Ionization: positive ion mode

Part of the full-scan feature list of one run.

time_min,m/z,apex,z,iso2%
6.24,528.136,1.1e2,-,-
6.24,125.965,4.0e1,-,-
6.29,112.016,4.5e1,-,-
6.31,186.970,7.4e1,-,-
6.38,184.985,7.3e1,-,-
6.43,140.952,6.9e1,-,-
6.45,142.991,3.3e1,-,-
6.48,160.074,1.3e2,1,-
6.48,137.964,6.5e1,-,-
6.48,125.964,4.2e1,-,-
6.48,112.959,3.3e1,-,-
6.48,147.942,3.2e1,-,-
6.56,112.015,5.5e1,-,-
6.60,160.075,1.1e2,-,-
6.62,139.987,5.1e1,-,-
6.62,186.984,3.3e1,-,-
6.63,111.017,1.1e2,-,-
6.73,111.018,1.0e2,-,-
6.75,186.957,4.7e1,-,-
6.85,187.923,4.1e1,-,-
6.96,115.964,2.6e2,-,-
6.96,133.974,5.8e1,-,-
6.97,114.965,3.4e1,-,-
7.11,141.959,1.1e2,-,-
7.13,186.953,5.9e1,-,-
7.28,140.993,6.8e1,-,-
7.28,435.110,3.2e1,-,-
7.28,114.969,3.2e1,-,-
7.30,158.961,1.2e2,1,-
7.31,138.978,9.1e1,-,-
7.33,117.960,1.2e2,-,-
7.33,154.967,4.4e1,-,-
7.38,111.017,1.3e2,-,-
7.38,140.953,6.8e1,-,-
7.38,112.016,5.9e1,-,-
7.45,140.991,7.5e1,-,-
7.60,111.017,1.3e2,-,-
7.60,186.965,8.3e1,-,-
7.60,112.014,6.0e1,-,-
7.62,114.966,3.4e1,-,-
7.67,130.965,4.2e1,-,-
7.72,154.966,4.5e1,-,-
7.74,186.968,7.1e1,-,-
7.81,101.965,5.9e1,-,-
7.81,112.016,4.3e1,-,-
7.86,243.883,3.3e1,1,-
8.06,114.963,3.3e1,-,-
8.08,111.018,1.6e2,-,-
8.08,112.015,7.2e1,-,-
8.18,147.939,3.2e1,-,-
8.20,182.960,3.3e1,-,-
8.25,140.952,6.0e1,-,-
8.28,140.992,8.0e1,-,-
8.28,187.926,4.7e1,-,-
8.30,112.957,3.9e1,-,-
8.35,140.951,6.5e1,-,-
8.38,154.968,3.8e1,-,-
8.42,111.018,1.4e2,-,-
8.42,184.983,7.2e1,-,-
8.42,112.016,5.6e1,-,-
8.47,138.978,9.3e1,-,-
8.54,111.018,1.1e2,-,-
8.54,112.015,4.3e1,-,-
8.59,139.987,5.4e1,-,-
8.60,133.974,5.5e1,-,-
8.69,140.989,6.7e1,-,-
8.76,130.966,3.4e1,-,-
8.77,186.966,7.3e1,-,-
8.79,125.965,4.4e1,-,-
8.81,140.952,5.7e1,-,-
8.88,160.075,3.9e1,-,-
8.89,125.964,3.9e1,-,-
8.95,154.966,3.7e1,-,-
9.05,466.219,8.0e1,-,-
9.05,101.965,5.7e1,-,-
9.06,111.017,1.4e2,-,-
9.06,418.216,1.3e2,-,-
9.06,112.015,5.5e1,-,-
9.06,267.123,3.4e1,-,-
9.08,489.095,7.0e1,-,-
9.10,182.961,3.5e1,-,-
9.18,488.260,4.9e1,-,-
9.20,387.175,8.6e2,1,-
9.20,418.219,1.5e2,1,-
9.20,466.218,1.2e2,1,8
9.20,404.204,1.1e2,1,-
9.20,489.101,9.6e1,-,-
9.20,105.069,8.9e1,1,-
9.20,323.041,5.8e1,-,-
9.20,491.101,3.9e1,-,-
9.20,486.090,3.6e1,-,-
9.22,121.064,1.4e2,1,-
9.22,474.245,1.2e2,1,-
9.22,432.235,4.5e1,-,-
9.22,409.159,3.3e1,-,-
9.30,139.987,4.9e1,-,-
9.37,140.994,5.6e1,-,-
9.39,112.015,5.0e1,-,-
9.51,133.974,5.4e1,-,-
9.59,154.964,3.2e1,-,-
9.71,187.925,3.7e1,-,-
9.76,111.018,1.3e2,-,-
9.78,133.975,5.3e1,-,-
9.83,137.964,5.6e1,-,-
9.86,141.958,7.1e1,-,-
9.93,184.985,8.4e1,-,-
9.93,141.959,8.3e1,-,-
9.95,186.971,6.6e1,-,-
10.02,111.018,2.1e2,-,-
10.08,125.965,3.3e1,-,-
10.20,138.979,8.5e1,-,-
10.22,191.178,4.6e1,-,-
10.24,140.991,7.0e1,-,-
10.24,135.117,4.3e1,-,-
10.24,187.922,3.4e1,-,-
10.24,346.290,3.4e1,1,-
10.27,253.216,6.9e1,-,-
10.29,241.881,3.5e1,-,-
10.34,154.967,3.4e1,-,-
10.36,139.988,5.9e1,-,-
10.44,141.960,8.4e1,-,-
10.48,243.886,4.9e1,-,-
10.53,186.979,4.5e1,-,-
10.54,111.017,2.2e2,-,-
10.58,112.015,8.9e1,-,-
10.58,354.283,3.6e1,-,-
10.59,140.987,7.8e1,-,-
10.63,113.964,1.1e2,-,-
10.63,138.977,6.9e1,-,-
10.68,140.993,6.5e1,-,-
10.75,243.883,5.8e1,-,-
10.87,138.979,7.0e1,-,-
11.10,186.971,5.4e1,-,-
11.12,184.983,6.1e1,-,-
11.21,111.018,2.0e2,-,-
11.21,112.015,8.4e1,-,-
11.21,139.987,5.7e1,-,-
11.31,187.923,3.3e1,-,-
11.43,158.962,5.3e1,-,-
11.48,186.980,3.7e1,-,-
11.53,112.015,7.9e1,-,-
11.63,111.017,2.1e2,-,-
11.63,112.015,8.9e1,-,-
11.68,243.883,5.4e1,-,-
11.84,140.991,6.6e1,-,-
11.85,111.017,2.5e2,-,-
11.85,112.015,1.2e2,-,-
11.85,101.009,7.3e1,-,-
11.95,243.885,5.0e1,-,-
12.02,111.017,2.0e2,-,-
12.02,528.405,4.3e1,1,-
12.04,140.994,6.2e1,-,-
12.06,484.379,5.5e1,-,-
12.06,186.977,5.0e1,-,-
12.07,440.358,4.6e1,-,-
12.16,138.979,7.3e1,-,-
12.21,147.936,3.3e1,-,-
12.33,112.016,6.7e1,-,-
12.33,140.993,6.1e1,-,-
12.50,101.965,5.2e1,-,-
12.52,141.960,6.1e1,-,-
12.52,186.979,3.9e1,-,-
12.53,141.956,4.5e1,-,-
12.57,371.103,4.2e1,-,-
12.62,149.021,7.2e1,-,-
12.62,279.159,3.5e1,-,-
12.69,186.983,3.4e1,-,-
12.77,184.983,7.6e1,-,-
12.84,140.992,6.4e1,-,-
12.86,141.958,4.9e1,-,-
12.87,111.017,2.3e2,-,-
12.91,186.981,3.3e1,-,-
12.94,243.882,6.9e1,-,-
13.01,182.962,5.1e1,-,-
13.01,139.987,4.3e1,-,-
13.16,111.518,3.8e1,-,-
13.20,184.985,7.3e1,-,-
13.26,140.991,7.2e1,-,-
13.43,243.884,6.0e1,-,-
13.45,140.993,5.5e1,-,-
13.50,186.979,3.5e1,-,-
13.54,112.015,1.0e2,-,-
13.59,141.957,4.9e1,-,-
13.72,111.018,1.9e2,-,-
13.76,139.985,3.9e1,-,-
13.79,790.576,3.6e1,1,-
13.83,139.989,3.2e1,-,-
13.88,702.533,8.0e1,1,-
13.88,746.561,5.7e1,1,-
13.93,243.884,6.5e1,-,-
13.96,658.505,8.5e1,1,18
13.98,614.479,8.7e1,1,-
14.03,570.453,9.2e1,1,-
14.08,526.432,8.4e1,-,-
14.08,746.549,5.0e1,-,-
14.10,446.122,3.9e1,-,-
14.10,297.082,3.4e1,-,-
14.11,445.116,6.5e1,-,-
14.11,494.166,5.6e1,-,-
14.11,482.398,4.7e1,-,-
